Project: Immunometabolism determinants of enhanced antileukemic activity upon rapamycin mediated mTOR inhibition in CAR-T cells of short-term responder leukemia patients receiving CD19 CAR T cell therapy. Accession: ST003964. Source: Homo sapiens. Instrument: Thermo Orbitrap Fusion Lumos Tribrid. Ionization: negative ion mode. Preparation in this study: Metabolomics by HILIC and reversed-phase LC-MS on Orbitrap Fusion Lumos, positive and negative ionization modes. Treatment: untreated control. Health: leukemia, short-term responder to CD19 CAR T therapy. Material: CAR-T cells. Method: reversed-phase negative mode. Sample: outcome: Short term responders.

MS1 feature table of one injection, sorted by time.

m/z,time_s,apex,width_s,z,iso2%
361.0293,791,3.8e5,50,-,-
383.0510,791,2.8e5,40,-,-
325.2021,791,2.1e5,5,-,-
447.0469,791,1.7e5,18,-,-
223.0195,791,1.7e5,6,-,-
369.0353,791,7.3e5,53,-,-
367.0196,791,6.5e5,65,-,-
271.1914,791,2.6e5,11,-,-
363.0449,791,2.1e5,30,-,-
535.0412,791,1.5e5,4,-,-
374.0138,791,1.4e5,6,-,-
327.0075,793,5.5e5,63,-,-
366.9833,793,3.3e5,48,-,-
324.0167,793,1.6e5,3,-,-
535.0026,793,1.5e5,3,-,-
302.9881,793,7.1e5,49,-,-
367.0394,793,3.0e5,58,-,-
287.2227,793,2.3e5,5,-,-
313.2385,793,1.8e5,4,-,-
354.9831,794,4.5e5,26,-,-
315.2542,794,3.1e5,9,-,-
313.0287,794,1.8e5,7,-,-
157.0507,794,1.6e5,3,-,-
491.0534,795,2.3e5,48,-,-
232.9843,795,5.7e5,14,-,-
377.0231,795,5.7e5,64,-,-
334.9770,795,3.3e5,20,-,-
365.0408,795,1.8e5,16,-,-
553.0318,795,1.7e5,12,-,-
350.9887,796,6.8e5,48,-,-
270.9814,796,2.8e5,60,-,-
439.0394,797,3.9e5,55,-,-
395.0510,797,2.1e5,22,-,-
273.1342,797,1.8e5,7,-,-
286.2104,797,1.8e5,3,-,-
393.0355,797,3.1e5,45,-,-
443.0525,797,2.8e5,43,-,-
399.0261,798,7.3e5,54,-,-
383.0315,798,3.9e5,47,-,-
470.9895,798,2.0e5,7,-,-
198.9990,798,1.8e5,8,-,-
374.0135,798,1.7e5,4,-,-
519.0473,798,1.6e5,3,-,-
379.0198,799,6.3e5,54,-,-
457.0302,799,5.4e5,60,-,-
362.9888,799,4.9e5,52,-,-
381.0352,799,4.0e5,48,-,-
373.0296,799,3.2e5,39,-,-
359.0326,799,3.1e5,64,-,-
475.1973,799,2.9e5,6,-,-
415.0577,799,2.9e5,38,-,-
248.9793,799,2.0e5,12,-,-
146.9386,799,1.8e5,13,-,-
344.9980,800,7.1e5,58,-,-
392.9801,800,3.6e5,35,-,-
330.9825,800,3.6e5,49,-,-
344.9791,800,2.3e5,7,-,-
343.2125,800,2.0e5,3,-,-
401.0418,800,5.7e5,52,-,-
597.0185,800,2.0e5,15,-,-
567.0084,800,1.9e5,8,-,-
320.9791,801,1.9e5,7,-,-
581.0253,801,1.8e5,5,-,-
581.0059,801,1.7e5,7,-,-
299.1500,802,2.2e5,4,-,-
331.0015,802,7.3e5,59,-,-
492.1559,802,4.4e5,3,-,-
371.0323,802,2.6e5,56,-,-
405.0360,802,2.3e5,37,-,-
380.9795,802,1.7e5,3,-,-
411.0266,803,5.1e5,56,-,-
424.9866,803,3.8e5,52,-,-
216.9895,803,3.7e5,83,-,-
415.0388,803,2.7e5,52,-,-
503.0526,803,2.1e5,28,-,-
475.0589,803,2.0e5,11,-,-
545.0441,803,1.7e5,5,-,-
273.1343,803,1.7e5,3,-,-
389.0227,803,5.3e5,45,-,-
535.0410,803,1.9e5,6,-,-
369.0163,804,5.6e5,55,-,-
364.9852,804,3.9e5,56,-,-
403.0384,804,3.1e5,39,-,-
437.0425,804,2.5e5,29,-,-
154.9926,804,1.8e5,5,-,-
396.9917,805,6.5e5,58,-,-
391.0202,805,5.0e5,50,-,-
413.0420,805,3.6e5,56,-,-
336.9731,805,2.8e5,7,-,-
183.9919,805,1.9e5,64,-,-
482.9899,805,1.8e5,7,-,-
776.5447,805,1.7e5,5,-,-
410.9896,805,3.9e5,55,-,-
235.1704,805,3.4e5,5,-,-
431.0522,805,2.7e5,41,-,-
507.0648,805,2.1e5,8,-,-
429.0174,806,6.9e5,54,-,-
431.0327,806,5.4e5,62,-,-
341.2334,806,3.5e5,8,-,-
425.0424,806,2.2e5,17,-,-
357.0351,806,2.2e5,15,-,-
269.0022,806,6.2e5,117,-,-
413.0244,806,6.1e5,91,-,-
236.9958,806,5.8e5,70,-,-
363.0272,806,4.1e5,124,-,-
509.0432,806,3.6e5,87,-,-
445.0487,806,2.7e5,46,-,-
435.0451,806,2.3e5,25,-,-
447.0643,806,2.2e5,17,-,-
402.9838,806,2.2e5,19,-,-
421.1556,807,7.1e5,4,-,-
409.0114,807,6.4e5,54,-,-
421.0294,807,5.1e5,43,-,-
489.0365,807,4.9e5,63,-,-
388.9856,807,4.9e5,39,-,-
351.2176,807,4.7e5,3,-,-
423.0272,807,4.1e5,57,-,-
521.0429,807,3.8e5,56,-,-
457.0491,807,2.1e5,21,-,-
258.9812,807,2.1e5,10,-,-
275.0120,807,2.0e5,15,-,-
447.0460,807,1.8e5,14,-,-
271.1913,807,6.4e5,5,-,-
463.0395,807,4.4e5,54,-,-
471.0460,807,3.0e5,62,-,-
748.5692,807,2.3e5,8,-,-
325.2021,807,2.1e5,3,-,-
504.9928,807,1.8e5,5,-,-
575.0351,808,2.0e5,13,-,-
745.5543,808,1.9e5,4,-,-
145.0507,808,1.9e5,5,-,-
461.0432,809,4.1e5,63,-,-
323.1504,809,3.1e5,3,-,-
423.0453,809,1.9e5,11,-,-
295.1552,809,2.6e5,3,-,-
378.9832,809,2.5e5,37,-,-
401.0228,810,6.3e5,47,-,-
433.0299,810,4.5e5,69,-,-
500.2783,810,3.3e5,5,-,-
591.0479,810,2.3e5,7,-,-
589.0120,810,1.7e5,5,-,-
439.0202,810,6.8e5,44,-,-
381.0175,810,6.7e5,106,-,-
465.0364,810,3.6e5,63,-,-
456.9925,811,5.0e5,57,-,-
409.0300,811,4.4e5,57,-,-
448.9865,811,4.4e5,35,-,-
475.0395,811,3.8e5,56,-,-
477.0549,811,2.3e5,13,-,-
583.0223,811,2.1e5,21,-,-
593.0253,811,2.1e5,11,-,-
215.0924,811,1.9e5,16,-,-
428.9804,811,1.8e5,5,-,-
449.0235,812,7.2e5,60,-,-
475.0205,812,7.1e5,65,-,-
387.0074,812,7.0e5,52,-,-
507.0270,812,5.5e5,67,-,-
395.0334,812,3.4e5,118,-,-
416.9807,812,1.9e5,6,-,-
429.0365,813,5.1e5,65,-,-
400.9862,813,4.2e5,46,-,-
473.0429,813,3.2e5,57,-,-
249.1496,813,2.6e5,3,-,-
484.9865,813,2.1e5,6,-,-
392.9982,813,7.2e5,49,-,-
412.9863,813,3.8e5,52,-,-
609.0382,813,2.6e5,34,-,-
255.1966,813,2.5e5,5,-,-
327.2178,813,2.0e5,13,-,-
407.0141,814,6.6e5,49,-,-
443.0332,814,4.1e5,57,-,-
453.0363,814,3.6e5,57,-,-
493.0492,814,3.2e5,74,-,-
541.0501,814,2.6e5,78,-,-
311.1867,814,2.5e5,2,-,-
449.0430,814,4.1e5,56,-,-
426.9834,814,2.3e5,5,-,-
356.9791,815,3.6e5,25,-,-
394.9952,815,6.8e5,56,-,-
427.0020,815,6.6e5,56,-,-
441.0179,815,5.6e5,63,-,-
263.1288,815,2.9e5,3,-,-
235.0976,815,2.1e5,3,-,-
463.0589,815,1.9e5,16,-,-
455.0523,815,1.8e5,6,-,-
432.9924,816,6.7e5,43,-,-
427.0206,816,6.5e5,64,-,-
481.0297,816,6.1e5,63,-,-
425.0051,816,6.0e5,60,-,-
535.0210,816,5.4e5,71,-,-
420.9925,816,5.3e5,48,-,-
433.0483,816,4.8e5,57,-,-
352.9855,816,4.7e5,59,-,-
263.1652,816,4.1e5,4,-,-
525.0555,816,3.0e5,63,-,-
320.9789,816,2.6e5,15,-,-
519.0466,816,2.0e5,10,-,-
188.9978,816,1.9e5,3,-,-
273.1343,816,1.8e5,9,-,-
437.0047,817,6.8e5,48,-,-
360.9919,817,6.3e5,45,-,-
451.0207,817,6.2e5,63,-,-
459.0085,817,6.0e5,71,-,-
340.9849,817,5.6e5,25,-,-
371.0659,817,4.6e5,6,-,-
539.0337,817,4.1e5,58,-,-
455.0336,817,3.8e5,60,-,-
329.2335,817,2.9e5,16,-,-
218.9884,817,2.1e5,9,-,-
206.9882,817,2.0e5,8,-,-
499.0204,818,6.7e5,59,-,-
471.0266,818,5.5e5,49,-,-
491.0333,818,4.7e5,60,-,-
515.0514,818,4.0e5,89,-,-
315.2542,818,3.2e5,3,-,-
368.9793,818,3.1e5,37,-,-
152.9969,818,2.6e5,27,-,-
557.0431,818,2.1e5,7,-,-
402.9835,818,1.8e5,4,-,-
477.0548,818,2.1e5,16,-,-
553.0496,819,3.0e5,54,-,-
727.0782,819,2.7e5,2,-,-
507.0456,820,3.0e5,46,-,-
414.9830,820,2.2e5,40,-,-
479.0144,820,6.7e5,60,-,-
483.0271,820,5.2e5,68,-,-
473.0240,820,4.9e5,64,-,-
487.0399,820,3.3e5,56,-,-
481.0493,820,3.2e5,58,-,-
445.0309,821,5.4e5,96,-,-
477.0370,821,4.5e5,85,-,-
379.0388,821,2.0e5,11,-,-
464.9985,822,6.4e5,46,-,-
489.0173,822,5.6e5,56,-,-
311.2230,822,5.6e5,16,-,-
511.0204,823,6.4e5,54,-,-
459.0468,823,2.6e5,87,-,-
581.0048,823,2.4e5,47,-,-
589.0113,823,2.2e5,6,-,-
517.0304,823,6.8e5,57,-,-
469.0110,823,6.5e5,59,-,-
567.0272,823,5.9e5,44,-,-
473.2821,823,5.6e5,71,-,-
507.0078,823,5.4e5,54,-,-
461.0241,823,5.3e5,65,-,-
493.0301,823,5.2e5,59,-,-
299.2230,823,4.4e5,5,-,-
549.0371,823,4.2e5,60,-,-
571.0400,823,3.9e5,56,-,-
497.0428,823,2.9e5,65,-,-
505.0492,823,2.7e5,43,-,-
504.9921,823,2.6e5,59,-,-
524.2781,823,2.1e5,7,-,-
605.0435,823,2.0e5,4,-,-
457.0111,824,6.6e5,51,-,-
497.0049,824,6.0e5,62,-,-
531.0267,824,5.8e5,54,-,-
404.9988,824,5.7e5,57,-,-
509.0047,824,5.6e5,48,-,-
585.0180,824,4.4e5,62,-,-
422.9897,824,3.7e5,62,-,-
627.0288,824,2.6e5,18,-,-
216.8537,824,2.0e5,4,-,-
459.0271,824,5.8e5,57,-,-
499.0400,824,4.1e5,61,-,-
503.0334,824,4.1e5,49,-,-
470.9887,824,4.0e5,48,-,-
465.0547,824,3.4e5,58,-,-
447.0640,824,2.0e5,10,-,-
277.1443,825,3.5e5,6,-,-
485.0045,825,7.0e5,55,-,-
527.0143,825,6.6e5,63,-,-
282.0982,825,3.5e5,3,-,-
621.0377,825,2.9e5,29,-,-
460.9865,825,2.6e5,35,-,-
351.0254,825,2.0e5,4,-,-
485.0431,826,2.7e5,50,-,-
515.0332,826,3.9e5,71,-,-
315.2543,826,3.8e5,4,-,-
441.0364,826,3.4e5,62,-,-
492.9926,826,3.1e5,90,-,-
589.0307,827,3.8e5,62,-,-
494.9890,827,2.6e5,43,-,-
438.9829,827,2.2e5,24,-,-
519.0460,827,2.1e5,10,-,-
278.9876,827,2.1e5,20,-,-
329.0228,827,1.8e5,4,-,-
509.0607,827,1.7e5,4,-,-
505.0307,828,4.5e5,60,-,-
547.0581,828,3.6e5,58,-,-
491.0521,828,2.2e5,5,-,-
557.0428,828,2.2e5,31,-,-
639.0282,828,2.2e5,6,-,-
145.0506,828,1.9e5,8,-,-
477.0174,828,7.3e5,55,-,-
517.0108,828,6.2e5,50,-,-
376.9852,828,4.8e5,29,-,-
283.1913,828,4.4e5,5,-,-
525.0364,828,3.7e5,61,-,-
524.9986,828,3.7e5,67,-,-
450.9829,828,3.1e5,44,-,-
649.0312,828,3.0e5,9,-,-
563.0529,828,2.9e5,46,-,-
548.9990,828,2.4e5,32,-,-
265.0100,828,2.2e5,9,-,-
585.0375,828,2.2e5,8,-,-
540.9921,828,1.9e5,4,-,-
171.0663,828,1.7e5,7,-,-
513.0359,829,5.5e5,51,-,-
497.0608,829,2.6e5,52,-,-
513.0555,829,2.5e5,28,-,-
577.0496,829,2.4e5,6,-,-
553.0304,829,3.8e5,43,-,-
491.0145,830,5.9e5,62,-,-
523.0210,830,4.9e5,71,-,-
523.0397,830,4.5e5,48,-,-
275.1651,830,3.9e5,4,-,-
555.0277,830,3.4e5,83,-,-
537.0373,830,3.0e5,83,-,-
390.9830,830,2.5e5,57,-,-
475.0016,831,5.4e5,56,-,-
495.0455,831,3.7e5,50,-,-
651.0271,831,2.5e5,12,-,-
517.0486,831,2.3e5,10,-,-
545.0620,831,2.0e5,4,-,-
472.9860,831,1.9e5,14,-,-
557.0047,831,3.5e5,67,-,-
506.9888,831,3.2e5,52,-,-
605.0440,831,2.2e5,6,-,-
557.0621,831,1.9e5,3,-,-
509.0238,832,6.6e5,61,-,-
543.0272,832,4.7e5,57,-,-
531.0463,832,3.5e5,52,-,-
625.0502,832,3.4e5,4,-,-
613.0305,832,3.0e5,14,-,-
530.9889,832,2.1e5,6,-,-
130.9925,832,1.9e5,7,-,-
498.9832,832,1.8e5,4,-,-
526.9951,832,3.4e5,51,-,-
541.0302,833,4.9e5,56,-,-
444.9926,833,4.3e5,56,-,-
550.9951,833,3.1e5,41,-,-
595.0400,833,2.6e5,25,-,-
503.0520,833,1.7e5,4,-,-
607.0213,834,3.4e5,69,-,-
623.0337,834,2.8e5,35,-,-
547.0407,834,2.5e5,63,-,-
583.0207,834,2.3e5,10,-,-
549.0171,835,5.5e5,53,-,-
561.0173,835,5.0e5,44,-,-
521.0237,835,4.8e5,50,-,-
291.1604,835,4.8e5,4,-,-
563.0329,835,4.2e5,45,-,-
527.0517,835,3.5e5,41,-,-
315.2542,835,3.4e5,8,-,-
609.0173,835,3.3e5,38,-,-
555.0461,835,2.9e5,39,-,-
273.1342,835,2.2e5,12,-,-
529.0109,835,5.9e5,61,-,-
501.0176,835,5.5e5,66,-,-
573.0369,835,3.3e5,57,-,-
603.0081,835,2.9e5,42,-,-
535.0397,835,2.7e5,48,-,-
243.0057,835,1.9e5,12,-,-
157.0506,835,1.9e5,8,-,-
545.0620,835,1.8e5,4,-,-
565.0306,836,3.0e5,75,-,-
599.0343,837,3.4e5,57,-,-
575.0337,837,2.8e5,67,-,-
540.9920,837,2.5e5,54,-,-
484.9858,837,2.3e5,38,-,-
681.0362,837,2.0e5,4,-,-
454.9954,837,5.0e5,52,-,-
482.9889,837,3.8e5,45,-,-
538.9954,837,3.3e5,55,-,-
597.0557,837,2.5e5,14,-,-
675.0460,837,2.3e5,11,-,-
244.9847,837,2.0e5,6,-,-
557.0621,837,2.0e5,5,-,-
462.9829,837,2.0e5,14,-,-
584.9976,837,1.9e5,5,-,-
378.9823,837,1.9e5,4,-,-
575.0530,838,2.7e5,39,-,-
547.0014,838,4.8e5,53,-,-
533.0238,838,4.3e5,64,-,-
591.0273,838,3.9e5,55,-,-
333.9262,838,3.2e5,2,-,-
518.9890,838,2.6e5,49,-,-
306.9823,838,2.3e5,21,-,-
259.1186,838,2.0e5,10,-,-
205.0092,838,1.9e5,10,-,-
325.2386,839,3.7e5,8,-,-
571.0012,839,3.2e5,56,-,-
688.3469,839,2.7e5,3,-,-
613.0502,839,2.3e5,8,-,-
853.5788,839,2.2e5,10,-,-
579.0646,839,2.0e5,8,-,-
715.0386,839,1.8e5,4,-,-
605.0243,839,2.8e5,30,-,-
613.0298,839,2.8e5,19,-,-
